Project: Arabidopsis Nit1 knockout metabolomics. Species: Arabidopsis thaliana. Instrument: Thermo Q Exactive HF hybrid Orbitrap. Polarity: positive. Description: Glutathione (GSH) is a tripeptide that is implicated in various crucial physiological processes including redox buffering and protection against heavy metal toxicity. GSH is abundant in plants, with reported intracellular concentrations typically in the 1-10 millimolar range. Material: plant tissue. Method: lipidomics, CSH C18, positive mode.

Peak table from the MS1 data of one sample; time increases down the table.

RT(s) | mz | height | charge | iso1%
378 | 753.620 | 2.2e6 | - | -
378 | 812.694 | 1.3e6 | - | -
378 | 552.515 | 1.1e6 | 1 | 48
378 | 848.273 | 9.5e5 | - | -
378 | 849.275 | 8.6e5 | - | -
378 | 850.272 | 8.4e5 | 1 | 48
378 | 866.589 | 6.6e5 | 1 | 54
378 | 696.617 | 6.5e5 | - | -
379 | 575.504 | 5.6e6 | 1 | 41
379 | 313.274 | 4.6e6 | 1 | 22
379 | 337.274 | 3.6e6 | 1 | 25
379 | 631.471 | 1.8e6 | 1 | 48
379 | 593.515 | 1.6e6 | 1 | 45
379 | 152.632 | 1.2e6 | - | -
379 | 152.636 | 8.5e5 | - | -
380 | 271.242 | 1.6e6 | 1 | 20
380 | 754.622 | 1.1e6 | - | -
380 | 867.543 | 9.2e5 | 1 | 59
380 | 791.624 | 5.6e5 | - | -
380 | 931.596 | 1.5e6 | 1 | 60
380 | 478.390 | 9.7e5 | 1 | 38
380 | 695.613 | 8.0e5 | - | -
380 | 776.692 | 6.7e5 | 1 | 50
380 | 683.484 | 6.3e5 | - | -
380 | 673.456 | 6.3e5 | 1 | 53
382 | 424.794 | 6.2e5 | - | -
383 | 636.556 | 5.4e6 | 1 | 46
383 | 301.141 | 3.9e6 | 1 | 17
383 | 436.343 | 8.7e5 | 1 | 32
383 | 641.512 | 3.5e6 | 1 | 43
383 | 413.267 | 9.5e5 | 1 | 30
383 | 878.670 | 1.8e6 | 1 | 49
383 | 856.689 | 1.5e6 | 1 | 58
383 | 619.547 | 1.0e6 | 1 | 52
384 | 578.531 | 5.7e5 | - | -
385 | 852.655 | 2.8e6 | 1 | 44
385 | 830.673 | 2.1e6 | 1 | 48
385 | 794.569 | 1.6e6 | 1 | 61
385 | 887.569 | 7.0e5 | - | -
385 | 866.665 | 6.0e5 | 1 | 53
385 | 475.431 | 5.6e5 | - | -
385 | 407.368 | 1.3e6 | 1 | 33
385 | 892.609 | 1.1e6 | 1 | 57
385 | 754.622 | 9.0e5 | - | -
385 | 776.694 | 6.0e5 | - | -
386 | 748.661 | 4.3e6 | 1 | 60
386 | 840.650 | 1.3e6 | 1 | 57
387 | 214.099 | 8.9e5 | - | -
387 | 891.565 | 2.2e6 | - | -
387 | 339.305 | 1.4e6 | 1 | 27
387 | 562.536 | 8.0e5 | - | -
387 | 896.623 | 7.8e5 | 1 | 69
387 | 395.368 | 7.3e5 | - | -
387 | 209.081 | 6.4e5 | - | -
387 | 461.415 | 6.3e5 | 1 | 26
387 | 714.656 | 6.0e5 | - | -
387 | 463.431 | 5.7e5 | 1 | 35
387 | 980.648 | 1.2e6 | 1 | 84
387 | 223.389 | 1.2e6 | 2 | 32
387 | 552.515 | 1.2e6 | 1 | 49
387 | 565.568 | 7.9e5 | 1 | 40
387 | 995.669 | 6.5e5 | 1 | 41
388 | 223.382 | 1.8e6 | 2 | 37
388 | 223.632 | 1.4e6 | 2 | 13
388 | 223.639 | 8.7e5 | - | -
388 | 994.665 | 6.1e5 | - | -
389 | 160.023 | 5.9e5 | - | -
390 | 131.163 | 1.6e6 | - | -
390 | 568.429 | 5.5e6 | - | -
390 | 862.618 | 3.0e6 | 1 | 68
390 | 410.779 | 1.3e6 | 2 | 62
390 | 619.530 | 1.0e6 | - | -
390 | 420.810 | 9.4e5 | 2 | 65
390 | 820.551 | 8.8e5 | 1 | 70
390 | 734.679 | 8.0e5 | 1 | 70
390 | 806.534 | 7.9e5 | 1 | 33
390 | 209.081 | 6.0e5 | - | -
390 | 665.592 | 5.6e5 | - | -
390 | 686.646 | 5.5e5 | - | -
392 | 641.513 | 4.8e6 | 1 | 39
392 | 880.630 | 2.8e6 | 1 | 69
392 | 664.589 | 9.7e5 | - | -
392 | 854.665 | 7.0e5 | 1 | 58
392 | 569.435 | 4.2e6 | 1 | 41
392 | 165.128 | 3.3e6 | 1 | 11
392 | 781.581 | 9.0e5 | 1 | 38
393 | 696.593 | 3.1e6 | 1 | 52
393 | 902.613 | 7.7e5 | 1 | 64
393 | 301.141 | 3.6e6 | - | -
393 | 701.549 | 1.0e6 | 1 | 48
394 | 617.603 | 1.5e6 | 1 | 44
394 | 413.267 | 1.0e6 | 1 | 21
394 | 760.699 | 2.8e6 | 1 | 47
394 | 679.433 | 2.6e6 | 1 | 52
394 | 805.613 | 1.3e6 | 1 | 52
394 | 782.646 | 1.0e6 | 1 | 61
394 | 759.683 | 8.0e5 | - | -
394 | 543.494 | 7.5e5 | 1 | 44
394 | 675.607 | 5.9e5 | - | -
394 | 800.658 | 2.3e6 | 1 | 59
394 | 302.145 | 6.8e5 | - | -
395 | 824.618 | 1.5e6 | 1 | 50
395 | 434.826 | 9.9e5 | 2 | 56
395 | 141.001 | 3.9e6 | - | -
395 | 214.080 | 1.5e6 | - | -
395 | 214.102 | 1.4e6 | - | -
395 | 214.074 | 6.3e5 | - | -
396 | 776.694 | 5.7e5 | 1 | 73
396 | 748.661 | 3.6e6 | 1 | 58
396 | 753.618 | 1.8e6 | 1 | 61
397 | 798.602 | 3.9e6 | 1 | 53
397 | 654.604 | 2.4e6 | 1 | 53
397 | 702.602 | 1.8e6 | 1 | 46
397 | 848.660 | 1.5e6 | 1 | 53
397 | 363.269 | 1.2e6 | 1 | 35
397 | 826.678 | 1.2e6 | 1 | 49
397 | 820.585 | 1.0e6 | 1 | 56
397 | 676.584 | 9.3e5 | 1 | 54
397 | 285.258 | 9.1e5 | 1 | 28
397 | 411.280 | 7.7e5 | - | -
397 | 730.651 | 2.5e6 | 1 | 62
397 | 562.536 | 2.1e6 | 1 | 42
397 | 327.305 | 1.4e6 | 1 | 29
397 | 608.578 | 9.2e5 | 1 | 42
398 | 695.614 | 3.8e6 | 1 | 51
398 | 735.607 | 1.6e6 | 1 | 56
398 | 585.502 | 9.7e5 | 1 | 42
398 | 758.683 | 8.0e5 | - | -
398 | 822.645 | 6.5e5 | 1 | 71
399 | 635.614 | 1.4e6 | 1 | 47
399 | 209.081 | 7.4e5 | - | -
399 | 675.607 | 5.9e5 | - | -
399 | 624.557 | 2.0e6 | 1 | 39
399 | 807.631 | 9.2e5 | 1 | 47
399 | 629.513 | 8.0e5 | 1 | 41
399 | 802.671 | 7.9e5 | 1 | 41
400 | 163.133 | 1.8e6 | - | -
401 | 766.653 | 5.1e6 | - | -
401 | 339.305 | 1.7e6 | 1 | 25
401 | 205.123 | 1.6e6 | 1 | 9
401 | 151.076 | 1.4e6 | - | -
401 | 557.436 | 1.3e6 | 1 | 50
401 | 478.390 | 1.2e6 | 1 | 37
401 | 395.368 | 1.2e6 | 1 | 33
401 | 271.243 | 1.1e6 | 1 | 24
401 | 788.609 | 1.1e6 | - | -
401 | 463.358 | 9.4e5 | 1 | 35
401 | 395.295 | 8.7e5 | - | -
401 | 287.201 | 7.9e5 | - | -
401 | 463.431 | 7.9e5 | 1 | 38
401 | 203.180 | 7.9e5 | - | -
401 | 847.575 | 7.4e5 | - | -
401 | 355.264 | 7.1e5 | - | -
401 | 625.499 | 7.0e5 | 1 | 50
401 | 257.227 | 6.9e5 | - | -
401 | 381.280 | 6.5e5 | - | -
401 | 177.164 | 6.4e5 | - | -
401 | 219.138 | 6.3e5 | - | -
401 | 135.117 | 6.1e5 | - | -
401 | 163.148 | 6.1e5 | - | -
401 | 423.327 | 5.9e5 | - | -
401 | 840.613 | 5.8e5 | 1 | 46
401 | 259.242 | 5.7e5 | - | -
401 | 529.405 | 5.6e5 | 1 | 45
402 | 191.107 | 4.5e6 | 1 | 15
402 | 697.630 | 3.8e6 | - | -
402 | 732.667 | 3.3e6 | 1 | 55
402 | 407.368 | 2.5e6 | 1 | 31
402 | 366.264 | 2.2e6 | 1 | 31
402 | 475.431 | 2.1e6 | 1 | 41
402 | 982.259 | 2.1e6 | 1 | 86
402 | 811.673 | 2.0e6 | - | -
402 | 480.515 | 2.0e6 | 1 | 36
402 | 599.483 | 1.9e6 | 1 | 54
402 | 805.590 | 1.9e6 | 1 | 52
402 | 580.546 | 1.6e6 | 1 | 43
402 | 667.546 | 1.5e6 | 1 | 58
402 | 531.421 | 1.4e6 | 1 | 38
402 | 489.374 | 1.3e6 | 1 | 47
402 | 543.494 | 1.1e6 | 1 | 51
402 | 421.311 | 9.6e5 | 1 | 33
402 | 748.616 | 8.9e5 | - | -
402 | 217.195 | 8.7e5 | - | -
402 | 196.162 | 8.1e5 | 2 | 14
402 | 149.133 | 7.2e5 | - | -
402 | 245.227 | 6.8e5 | - | -
402 | 854.741 | 6.8e5 | 1 | 58
402 | 187.403 | 6.8e5 | - | -
402 | 393.352 | 6.6e5 | - | -
402 | 353.321 | 6.6e5 | - | -
402 | 421.384 | 6.1e5 | 1 | 21
402 | 714.657 | 5.8e5 | 1 | 48
402 | 892.686 | 3.0e6 | 1 | 68
404 | 698.632 | 2.7e6 | 1 | 32
404 | 419.353 | 2.6e6 | 1 | 28
404 | 695.614 | 2.2e6 | 1 | 50
404 | 730.651 | 2.0e6 | 1 | 45
404 | 531.478 | 1.9e6 | 1 | 43
404 | 812.620 | 1.8e6 | 1 | 56
404 | 569.436 | 1.8e6 | 1 | 49
